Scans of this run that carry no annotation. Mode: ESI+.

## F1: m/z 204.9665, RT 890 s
# VS (50-100%)
114.974,132.978,160.015,181.947,186.958,192.043
# S (15-50%)
79.055,97.967,113.965,136.953,142.959,155.003,169.022,172.022,176.975,178.033,180.954,185.056

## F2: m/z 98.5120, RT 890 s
# VS (50-100%)
87.004,96.009
# M (4-15%)
77.999,86.007,90.944,95.010

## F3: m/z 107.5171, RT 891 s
# VS (50-100%)
86.006,95.012
# S (15-50%)
87.005,88.952,94.993,96.011,97.008
# M (4-15%)
78.000,88.935,98.946,103.124,104.017

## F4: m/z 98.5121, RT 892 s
# VS (50-100%)
87.004,96.010
# M (4-15%)
78.000,86.006,90.947,95.012

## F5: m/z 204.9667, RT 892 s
# VS (50-100%)
192.041,204.967
# S (15-50%)
90.948,105.034,115.979,128.949,132.983,146.928,149.012,159.925,159.969,163.940,169.022,172.029,183.040,183.190,185.060,201.948

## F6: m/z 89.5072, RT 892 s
# VS (50-100%)
87.004
# M (4-15%)
78.000,86.007

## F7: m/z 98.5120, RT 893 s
# VS (50-100%)
87.005,96.009
# M (4-15%)
77.999,86.006,90.947,95.010,97.010

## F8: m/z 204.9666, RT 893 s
# VS (50-100%)
172.026,192.040
# S (15-50%)
135.930,146.967,153.948,160.018,163.942,169.021,181.040,181.951,186.957,204.969
# M (4-15%)
108.956,113.962,124.972,129.969,141.988,200.968

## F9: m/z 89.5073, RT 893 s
# VS (50-100%)
87.004
# M (4-15%)
77.998

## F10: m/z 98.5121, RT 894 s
# VS (50-100%)
87.004,96.009
# M (4-15%)
77.998,86.006,90.948

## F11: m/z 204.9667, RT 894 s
# VS (50-100%)
160.018,192.041,204.970
# S (15-50%)
104.992,114.972,126.971,131.946,132.963,145.927,170.045,172.027,173.026,176.975,181.038,181.066,181.952,183.033,185.054

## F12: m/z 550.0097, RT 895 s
# VS (50-100%)
526.991
# S (15-50%)
115.960,133.969,527.492
# M (4-15%)
131.974,247.933,525.993,526.501,528.003,537.004,538.501

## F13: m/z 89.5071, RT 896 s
# VS (50-100%)
87.004
# M (4-15%)
77.999

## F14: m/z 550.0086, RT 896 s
# VS (50-100%)
526.993
# S (15-50%)
527.491
# M (4-15%)
115.960,133.970,151.980,470.982,525.999,527.990,538.498

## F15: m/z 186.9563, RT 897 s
# VS (50-100%)
163.940,181.951
# S (15-50%)
116.973,117.981,118.943,118.967,119.951,126.968,136.952,161.968
# M (4-15%)
91.955,107.947,114.972,119.972,127.978,135.946,157.970,179.969

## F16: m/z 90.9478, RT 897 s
# VS (50-100%)
87.004
# M (4-15%)
81.932,90.951

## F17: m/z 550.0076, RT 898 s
# VS (50-100%)
526.995,538.500
# S (15-50%)
336.324,527.487,537.502,539.009,539.497
# M (4-15%)
115.960,133.973,184.947,249.831,331.962,345.044,478.699,517.490,526.019,526.493,527.993

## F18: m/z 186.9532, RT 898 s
# VS (50-100%)
181.950
# S (15-50%)
105.935,114.969,116.971,117.979,118.942,119.948,128.946,132.968,135.945,136.952,146.961,159.969,163.941,182.956
# M (4-15%)
102.971,113.963,137.983

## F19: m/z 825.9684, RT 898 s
# VS (50-100%)
825.968
# S (15-50%)
469.912
# M (4-15%)
153.006,237.973,247.889,250.906,250.935,254.193,263.908,319.926,393.925,431.947,447.932,583.930,693.953,725.883,776.098,824.152

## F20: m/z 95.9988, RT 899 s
# VS (50-100%)
87.005
# S (15-50%)
78.000,86.008,90.948
# M (4-15%)
79.942,81.932,84.034,87.083

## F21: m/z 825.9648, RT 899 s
# VS (50-100%)
825.964
# S (15-50%)
265.900,321.925,581.937
# M (4-15%)
191.963,226.974,238.959,263.902,319.941,335.894,358.898,359.897,488.680,523.961,525.845,602.971,677.965,822.016

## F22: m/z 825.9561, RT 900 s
# VS (50-100%)
825.968
# S (15-50%)
263.905,341.928,469.917,693.942,695.953
# M (4-15%)
217.879,259.956,337.895,449.902,467.923,488.930,691.253,707.972,713.271,734.543,789.984,822.025

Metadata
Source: Citrus sinensis
MS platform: maXis 4G
Study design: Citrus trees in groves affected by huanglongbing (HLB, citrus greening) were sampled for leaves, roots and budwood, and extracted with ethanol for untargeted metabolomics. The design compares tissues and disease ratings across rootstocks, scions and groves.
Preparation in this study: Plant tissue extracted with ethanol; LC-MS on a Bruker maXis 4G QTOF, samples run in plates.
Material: Leaf
Strain: Ruby Red
Health: Unclassified
Genotype: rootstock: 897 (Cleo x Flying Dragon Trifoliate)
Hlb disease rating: 1
Data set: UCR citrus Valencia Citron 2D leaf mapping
